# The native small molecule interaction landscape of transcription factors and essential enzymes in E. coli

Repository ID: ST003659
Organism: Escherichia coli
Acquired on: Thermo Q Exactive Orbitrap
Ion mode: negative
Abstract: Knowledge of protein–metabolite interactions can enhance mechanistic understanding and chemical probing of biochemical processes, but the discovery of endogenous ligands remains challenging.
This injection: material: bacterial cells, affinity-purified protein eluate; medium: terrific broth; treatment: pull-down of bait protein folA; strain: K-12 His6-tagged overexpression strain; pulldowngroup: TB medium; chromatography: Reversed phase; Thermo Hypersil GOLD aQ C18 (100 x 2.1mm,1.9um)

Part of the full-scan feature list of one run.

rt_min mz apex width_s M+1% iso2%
1.25 237.931 1.5e5 18 - -
1.27 165.040 1.3e6 30 5 -
1.27 198.936 2.0e5 34 - -
1.29 136.890 6.5e5 18 - -
1.29 224.915 4.4e5 36 - -
1.29 295.906 1.8e5 22 - -
1.31 293.920 1.5e5 17 - -
1.51 231.087 2.0e5 28 - -
1.53 156.029 2.1e5 34 - -
1.53 200.092 2.1e5 26 - -
1.53 177.076 1.7e5 30 - -
1.53 178.902 1.5e5 49 - -
1.82 130.050 3.0e5 422 - -
3.36 198.040 3.2e5 18 10 -
3.47 277.129 2.8e5 19 15 -
3.47 168.029 1.6e5 18 - -
3.49 126.091 2.0e5 18 8 -
3.53 170.081 5.3e5 18 9 -
3.57 152.034 3.1e5 15 8 -
3.72 228.123 3.7e5 12 13 -
4.07 184.097 6.5e5 20 13 -
4.07 140.107 2.1e5 18 11 -
4.24 243.160 2.0e5 8 13 -
4.83 193.099 1.6e5 9 - -
5.02 170.977 2.7e5 277 - -
5.02 133.013 1.8e5 214 - -
5.15 216.853 4.0e5 28 - -
5.15 192.910 2.6e5 65 - -
5.15 165.018 1.5e5 361 - -
5.17 194.905 4.9e6 123 - -
5.17 196.902 2.2e5 65 - -
5.21 242.176 1.3e6 6 14 -
5.21 195.905 7.8e5 127 - -
5.26 119.052 2.3e5 28 - -
5.28 133.068 4.7e5 18 5 -
5.55 311.186 1.5e5 6 - -
5.59 159.083 7.4e5 19 8 5
5.64 162.959 1.5e5 46 - -
5.98 172.957 9.0e5 232 - -
6.04 167.052 2.7e5 110 9 -
